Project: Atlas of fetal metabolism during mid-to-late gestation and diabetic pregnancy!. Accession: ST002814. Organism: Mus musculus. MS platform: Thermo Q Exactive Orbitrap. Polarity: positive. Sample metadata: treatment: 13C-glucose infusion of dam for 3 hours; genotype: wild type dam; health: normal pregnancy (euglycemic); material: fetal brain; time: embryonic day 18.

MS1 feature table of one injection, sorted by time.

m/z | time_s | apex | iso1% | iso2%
194.102 | 334 | 1.2e5 | - | -
130.069 | 334 | 1.2e5 | - | -
436.191 | 334 | 1.1e5 | 20 | -
212.178 | 334 | 1.0e5 | - | -
130.090 | 334 | 8.7e4 | - | -
130.080 | 334 | 8.7e4 | - | -
244.110 | 334 | 7.0e4 | - | -
378.131 | 334 | 6.9e4 | - | -
118.092 | 334 | 6.8e4 | - | -
131.083 | 334 | 5.9e4 | - | -
341.094 | 334 | 5.2e4 | - | -
351.174 | 334 | 4.1e4 | - | -
212.077 | 334 | 4.0e4 | - | -
288.202 | 334 | 3.8e4 | - | -
304.149 | 334 | 3.5e4 | - | -
130.095 | 334 | 3.1e4 | - | -
196.096 | 334 | 3.1e4 | - | -
500.294 | 334 | 3.0e4 | - | -
130.079 | 334 | 2.5e4 | - | -
400.113 | 334 | 2.0e4 | - | -
200.121 | 334 | 2.0e4 | - | -
215.102 | 334 | 1.6e4 | - | -
233.149 | 334 | 1.3e4 | - | -
151.086 | 334 | 1.1e4 | - | -
122.060 | 334 | 1.1e4 | - | -
448.191 | 337 | 1.3e5 | 14 | -
118.119 | 337 | 1.2e5 | - | -
300.190 | 337 | 8.1e4 | - | -
368.216 | 337 | 6.7e4 | 28 | -
477.160 | 337 | 4.9e4 | - | -
245.076 | 337 | 4.8e4 | - | -
235.092 | 337 | 3.7e4 | - | -
352.170 | 337 | 3.3e4 | - | -
162.050 | 337 | 3.3e4 | - | -
283.031 | 337 | 3.2e4 | - | -
174.050 | 337 | 2.8e4 | - | -
364.170 | 337 | 2.6e4 | - | -
413.176 | 337 | 2.4e4 | - | -
384.178 | 337 | 1.8e4 | - | -
222.108 | 337 | 1.6e4 | - | -
280.161 | 337 | 1.6e4 | - | -
505.219 | 337 | 1.1e4 | - | -
152.056 | 341 | 1.4e5 | - | -
130.081 | 341 | 1.2e5 | - | -
130.070 | 341 | 1.1e5 | - | -
257.073 | 341 | 9.0e4 | - | -
130.125 | 341 | 8.4e4 | - | -
70.065 | 341 | 7.2e4 | - | -
478.144 | 341 | 6.8e4 | - | -
118.104 | 341 | 4.5e4 | - | -
171.089 | 341 | 4.2e4 | - | -
130.107 | 341 | 3.7e4 | - | -
259.164 | 341 | 3.3e4 | - | -
273.047 | 341 | 3.2e4 | - | -
130.076 | 341 | 2.2e4 | - | -
192.122 | 341 | 1.8e4 | - | -
260.052 | 341 | 1.5e4 | - | -
141.090 | 341 | 1.4e4 | - | -
103.050 | 341 | 1.3e4 | - | -
786.161 | 344 | 4.6e4 | - | -
152.067 | 344 | 4.3e4 | - | -
167.091 | 344 | 3.8e4 | - | -
216.122 | 344 | 3.7e4 | - | -
281.134 | 344 | 3.2e4 | - | -
174.038 | 344 | 3.0e4 | - | -
145.097 | 344 | 2.1e4 | - | -
185.164 | 347 | 1.3e5 | - | -
130.103 | 347 | 7.3e4 | - | -
359.154 | 347 | 6.5e4 | - | -
381.178 | 347 | 6.2e4 | - | -
244.128 | 347 | 4.4e4 | - | -
240.108 | 347 | 3.1e4 | - | -
468.160 | 347 | 2.7e4 | - | -
245.148 | 350 | 1.5e5 | - | -
160.096 | 350 | 1.3e5 | - | -
160.034 | 350 | 6.9e4 | - | -
434.175 | 350 | 4.9e4 | - | -
337.159 | 350 | 3.5e4 | - | -
267.119 | 350 | 3.3e4 | - | -
350.154 | 350 | 3.1e4 | - | -
119.049 | 353 | 1.4e5 | - | -
498.278 | 353 | 5.5e4 | - | -
155.042 | 353 | 5.4e4 | - | -
154.026 | 353 | 4.4e4 | - | -
215.138 | 353 | 4.3e4 | - | -
355.204 | 353 | 3.7e4 | - | -
188.054 | 353 | 3.4e4 | - | -
196.080 | 353 | 2.8e4 | - | -
140.059 | 353 | 2.3e4 | - | -
198.123 | 353 | 1.9e4 | - | -
286.175 | 357 | 1.5e5 | 21 | -
219.133 | 357 | 1.0e5 | - | -
212.058 | 357 | 1.0e5 | - | -
234.143 | 357 | 1.0e5 | 24 | -
309.146 | 357 | 9.9e4 | - | -
157.097 | 357 | 8.7e4 | - | -
211.104 | 357 | 8.4e4 | - | -
253.115 | 357 | 5.6e4 | - | -
428.204 | 357 | 3.6e4 | - | -
217.117 | 357 | 3.2e4 | - | -
446.068 | 357 | 2.7e4 | - | -
227.138 | 357 | 2.6e4 | - | -
319.125 | 357 | 2.3e4 | - | -
123.044 | 360 | 1.5e5 | - | -
198.088 | 360 | 1.1e5 | - | -
297.143 | 360 | 9.7e4 | - | -
372.082 | 360 | 7.5e4 | - | -
174.148 | 360 | 4.9e4 | - | -
229.190 | 360 | 4.9e4 | - | -
183.077 | 360 | 4.6e4 | - | -
306.079 | 360 | 4.2e4 | - | -
237.195 | 360 | 4.1e4 | - | -
203.102 | 360 | 4.0e4 | - | -
279.100 | 360 | 3.4e4 | - | -
363.153 | 360 | 3.3e4 | - | -
272.078 | 360 | 2.5e4 | - | -
226.044 | 363 | 1.5e5 | - | -
354.200 | 363 | 1.2e5 | - | -
158.092 | 363 | 1.1e5 | - | -
254.122 | 363 | 8.9e4 | - | -
220.036 | 363 | 7.6e4 | - | -
212.126 | 363 | 6.9e4 | - | -
215.174 | 363 | 6.6e4 | - | -
182.052 | 363 | 6.4e4 | - | -
182.015 | 363 | 6.3e4 | - | -
117.106 | 363 | 5.9e4 | - | -
190.143 | 363 | 5.0e4 | - | -
437.130 | 363 | 3.1e4 | - | -
180.068 | 363 | 3.0e4 | - | -
188.034 | 366 | 1.5e5 | - | -
182.107 | 366 | 6.7e4 | - | -
284.097 | 366 | 6.5e4 | - | -
371.111 | 366 | 5.4e4 | - | -
225.086 | 366 | 3.2e4 | - | -
379.169 | 366 | 2.5e4 | - | -
97.991 | 366 | 2.4e4 | - | -
162.124 | 369 | 1.8e5 | - | -
162.095 | 369 | 1.3e5 | - | -
393.167 | 369 | 1.1e5 | 19 | -
115.971 | 369 | 1.1e5 | - | -
234.981 | 369 | 2.9e4 | - | -
206.101 | 369 | 2.2e4 | - | -
91.286 | 369 | 2.0e4 | - | -
160.109 | 372 | 1.0e5 | - | -
116.090 | 372 | 8.7e4 | - | -
160.154 | 372 | 7.8e4 | - | -
364.115 | 372 | 5.9e4 | - | -
116.097 | 372 | 5.6e4 | - | -
369.211 | 372 | 5.3e4 | - | -
116.143 | 372 | 3.2e4 | - | -
180.159 | 372 | 2.8e4 | - | -
162.092 | 375 | 1.4e5 | - | -
162.097 | 375 | 1.4e5 | - | -
213.063 | 375 | 1.3e5 | - | -
160.126 | 375 | 1.3e5 | - | -
162.100 | 375 | 9.1e4 | - | -
160.127 | 375 | 8.1e4 | - | -
161.130 | 375 | 6.4e4 | - | -
247.128 | 375 | 6.3e4 | - | -
160.185 | 375 | 4.8e4 | - | -
224.112 | 375 | 4.2e4 | - | -
150.075 | 375 | 3.7e4 | - | -
146.135 | 375 | 3.7e4 | - | -
155.106 | 375 | 3.1e4 | - | -
85.028 | 375 | 2.4e4 | - | -
123.040 | 378 | 7.3e4 | - | -
175.057 | 378 | 6.7e4 | - | -
146.097 | 378 | 6.2e4 | - | -
163.092 | 378 | 6.0e4 | - | -
175.082 | 378 | 4.1e4 | - | -
102.091 | 378 | 4.0e4 | - | -
176.104 | 378 | 3.1e4 | - | -
274.186 | 378 | 2.6e4 | - | -
95.060 | 378 | 1.5e4 | - | -
596.213 | 381 | 7.7e4 | - | -
291.020 | 381 | 5.1e4 | - | -
398.129 | 381 | 3.9e4 | - | -
270.118 | 381 | 3.5e4 | - | -
386.193 | 381 | 3.5e4 | - | -
145.097 | 381 | 3.4e4 | - | -
275.134 | 381 | 3.3e4 | - | -
199.036 | 381 | 2.6e4 | - | -
231.143 | 381 | 2.1e4 | - | -
269.038 | 384 | 1.6e5 | - | -
162.085 | 384 | 1.3e5 | - | -
70.065 | 384 | 1.3e5 | - | -
144.101 | 384 | 9.5e4 | - | -
183.043 | 384 | 9.1e4 | - | -
213.093 | 384 | 6.5e4 | - | -
213.015 | 384 | 4.8e4 | - | -
123.055 | 384 | 3.8e4 | - | -
146.138 | 384 | 3.5e4 | - | -
160.123 | 384 | 3.0e4 | - | -
129.066 | 384 | 2.5e4 | - | -
152.047 | 388 | 1.1e5 | - | -
228.107 | 388 | 5.8e4 | - | -
262.128 | 388 | 5.3e4 | - | -
162.076 | 388 | 5.0e4 | - | -
419.136 | 388 | 3.9e4 | - | -
279.117 | 388 | 3.4e4 | - | -
244.117 | 388 | 3.3e4 | - | -
112.076 | 388 | 3.3e4 | - | -
169.122 | 388 | 2.7e4 | - | -
246.133 | 388 | 2.6e4 | - | -
164.091 | 388 | 1.9e4 | - | -
260.073 | 388 | 1.8e4 | - | -
198.112 | 388 | 1.7e4 | - | -
414.138 | 388 | 1.5e4 | - | -
238.179 | 388 | 1.4e4 | - | -
180.086 | 391 | 1.1e5 | - | -
164.066 | 391 | 6.8e4 | - | -
168.076 | 391 | 6.2e4 | - | -
342.201 | 391 | 6.0e4 | - | -
139.017 | 391 | 5.5e4 | - | -
344.088 | 391 | 4.6e4 | - | -
292.034 | 391 | 3.9e4 | - | -
206.062 | 391 | 3.7e4 | - | -
127.050 | 391 | 3.7e4 | - | -
156.101 | 391 | 3.0e4 | - | -
202.070 | 391 | 2.8e4 | - | -
104.042 | 391 | 2.5e4 | - | -
236.149 | 391 | 1.9e4 | - | -
295.112 | 391 | 1.5e4 | - | -
225.071 | 394 | 1.4e5 | - | -
248.112 | 394 | 8.1e4 | - | -
198.097 | 394 | 6.7e4 | - | -
192.065 | 394 | 5.7e4 | - | -
210.060 | 394 | 5.1e4 | - | -
208.044 | 394 | 5.1e4 | - | -
330.128 | 394 | 4.6e4 | - | -
190.081 | 394 | 3.7e4 | - | -
351.156 | 394 | 3.6e4 | - | -
158.081 | 394 | 3.5e4 | - | -
219.026 | 394 | 2.8e4 | - | -
217.179 | 394 | 2.7e4 | - | -
236.112 | 394 | 2.4e4 | - | -
174.039 | 394 | 2.3e4 | - | -
215.138 | 394 | 2.3e4 | - | -
190.118 | 394 | 2.1e4 | - | -
276.154 | 394 | 2.1e4 | - | -
193.133 | 394 | 2.0e4 | - | -
272.133 | 394 | 1.9e4 | - | -
139.050 | 394 | 1.8e4 | - | -
190.034 | 394 | 1.7e4 | - | -
133.031 | 394 | 1.5e4 | - | -
245.149 | 394 | 1.3e4 | - | -
294.118 | 394 | 1.2e4 | - | -
440.204 | 397 | 1.2e5 | 20 | -
350.100 | 397 | 6.0e4 | - | -
810.129 | 397 | 3.8e4 | - | -
332.073 | 397 | 3.4e4 | - | -
401.175 | 397 | 2.6e4 | - | -
135.066 | 397 | 2.3e4 | - | -
190.049 | 397 | 2.3e4 | - | -
487.211 | 397 | 2.3e4 | - | -
360.138 | 397 | 1.9e4 | - | -
226.107 | 397 | 1.8e4 | - | -
371.098 | 397 | 1.7e4 | - | -
212.013 | 400 | 1.2e5 | - | -
200.112 | 400 | 6.1e4 | - | -
212.073 | 400 | 5.8e4 | - | -
416.154 | 400 | 5.1e4 | - | -
277.088 | 400 | 4.5e4 | - | -
189.106 | 400 | 3.5e4 | - | -
252.107 | 400 | 2.9e4 | - | -
188.128 | 400 | 2.5e4 | - | -
205.085 | 400 | 2.5e4 | - | -
184.089 | 400 | 2.4e4 | - | -
212.120 | 400 | 2.1e4 | - | -
215.163 | 400 | 1.4e4 | - | -
117.070 | 400 | 1.4e4 | - | -
732.550 | 400 | 1.3e4 | - | -
120.060 | 404 | 1.7e5 | - | -
164.029 | 404 | 1.5e5 | - | -
204.097 | 404 | 1.1e5 | 18 | -
292.101 | 404 | 9.3e4 | - | -
384.148 | 404 | 9.0e4 | - | -
176.127 | 404 | 8.3e4 | - | -
212.064 | 404 | 7.7e4 | - | -
212.177 | 404 | 7.7e4 | - | -
120.059 | 404 | 6.7e4 | - | -
221.041 | 404 | 6.3e4 | - | -
212.114 | 404 | 5.3e4 | - | -
208.078 | 404 | 5.3e4 | - | -
422.104 | 404 | 4.8e4 | - | -
382.199 | 404 | 4.7e4 | - | -
195.087 | 404 | 4.5e4 | - | -
345.167 | 404 | 3.5e4 | - | -
372.082 | 404 | 3.2e4 | - | -
219.097 | 404 | 2.8e4 | - | -
286.105 | 404 | 2.7e4 | - | -
429.157 | 404 | 2.7e4 | - | -
210.084 | 404 | 2.6e4 | - | -
244.048 | 404 | 2.2e4 | - | -
189.030 | 404 | 2.1e4 | - | -
354.075 | 404 | 2.0e4 | - | -
251.053 | 404 | 2.0e4 | - | -
165.075 | 404 | 1.8e4 | - | -
280.161 | 404 | 1.6e4 | - | -
214.031 | 404 | 1.6e4 | - | -
304.099 | 404 | 1.5e4 | - | -
429.170 | 407 | 1.6e5 | 18 | -
212.105 | 407 | 1.5e5 | - | -
205.118 | 407 | 1.5e5 | - | -
274.091 | 407 | 1.3e5 | - | -
212.104 | 407 | 1.3e5 | - | -
213.084 | 407 | 1.1e5 | - | -
314.083 | 407 | 1.1e5 | - | -
301.141 | 407 | 8.3e4 | - | -
212.175 | 407 | 7.6e4 | - | -
212.010 | 407 | 7.5e4 | - | -
120.048 | 407 | 7.2e4 | - | -
236.072 | 407 | 7.2e4 | - | -
232.042 | 407 | 7.0e4 | - | -
380.149 | 407 | 6.9e4 | - | -
503.206 | 407 | 6.5e4 | - | -
212.108 | 407 | 5.6e4 | - | -
392.119 | 407 | 5.6e4 | - | -
302.143 | 407 | 5.4e4 | - | -
173.091 | 407 | 5.4e4 | - | -
411.159 | 407 | 4.9e4 | - | -
260.171 | 407 | 4.5e4 | - | -
212.053 | 407 | 4.0e4 | - | -
396.127 | 407 | 4.0e4 | - | -
187.107 | 407 | 4.0e4 | - | -
155.042 | 407 | 3.7e4 | - | -
402.188 | 407 | 3.6e4 | - | -
487.277 | 407 | 3.5e4 | - | -
313.122 | 407 | 3.5e4 | - | -
237.075 | 407 | 2.6e4 | - | -
191.110 | 407 | 2.6e4 | - | -
252.047 | 407 | 2.4e4 | - | -
186.123 | 407 | 2.2e4 | - | -
210.096 | 407 | 2.1e4 | - | -
330.072 | 407 | 2.1e4 | - | -
200.102 | 407 | 2.0e4 | - | -
309.041 | 407 | 1.6e4 | - | -
216.066 | 407 | 1.4e4 | - | -
189.086 | 410 | 1.7e5 | - | -
302.133 | 410 | 1.5e5 | - | -
358.196 | 410 | 1.3e5 | 13 | -
174.075 | 410 | 1.3e5 | - | -
181.032 | 410 | 1.2e5 | - | -
198.042 | 410 | 6.8e4 | - | -
474.159 | 410 | 6.6e4 | - | -
346.123 | 410 | 5.0e4 | - | -
239.123 | 410 | 3.9e4 | - | -
230.026 | 410 | 3.4e4 | - | -
324.115 | 410 | 3.4e4 | - | -
327.102 | 410 | 2.9e4 | - | -
249.036 | 410 | 2.9e4 | - | -
311.107 | 410 | 2.7e4 | - | -
502.274 | 410 | 2.6e4 | - | -
196.080 | 410 | 2.5e4 | - | -
230.078 | 410 | 2.1e4 | - | -
439.208 | 410 | 2.1e4 | - | -
212.086 | 413 | 1.5e5 | - | -
279.046 | 413 | 1.5e5 | - | -
212.129 | 413 | 1.5e5 | - | -
290.133 | 413 | 1.2e5 | 22 | -
266.122 | 413 | 1.2e5 | - | -
146.165 | 413 | 8.2e4 | - | -
308.090 | 413 | 7.7e4 | - | -
401.213 | 413 | 6.1e4 | - | -
148.060 | 413 | 5.8e4 | - | -
176.091 | 413 | 5.6e4 | - | -
212.077 | 413 | 4.5e4 | - | -
441.153 | 413 | 3.8e4 | - | -
250.084 | 413 | 3.8e4 | - | -
267.125 | 413 | 3.8e4 | - | -
245.112 | 413 | 3.2e4 | - | -
268.083 | 413 | 3.2e4 | - | -
231.097 | 413 | 2.8e4 | - | -
330.138 | 413 | 2.8e4 | - | -
142.086 | 413 | 2.6e4 | - | -
274.175 | 413 | 2.1e4 | - | -
102.027 | 413 | 1.3e4 | - | -
120.050 | 416 | 1.7e5 | - | -
398.031 | 416 | 1.4e5 | - | -
523.046 | 416 | 1.4e5 | - | -
120.083 | 416 | 9.2e4 | - | -
203.102 | 416 | 4.8e4 | - | -
240.107 | 416 | 4.6e4 | - | -
224.185 | 416 | 2.5e4 | - | -
745.135 | 420 | 1.7e5 | - | -
219.133 | 420 | 1.6e5 | - | -
223.080 | 420 | 1.6e5 | - | -
247.139 | 420 | 1.5e5 | - | -
280.091 | 420 | 1.4e5 | - | -
212.059 | 420 | 1.1e5 | - | -
328.112 | 420 | 8.0e4 | - | -
233.112 | 420 | 6.7e4 | - | -
124.097 | 420 | 2.8e4 | - | -
258.050 | 423 | 1.0e5 | - | -
469.196 | 423 | 9.7e4 | - | -
230.043 | 423 | 7.0e4 | - | -
114.055 | 423 | 6.0e4 | - | -
337.108 | 423 | 5.6e4 | - | -
110.007 | 426 | 1.3e5 | - | -
876.106 | 429 | 1.6e5 | - | -
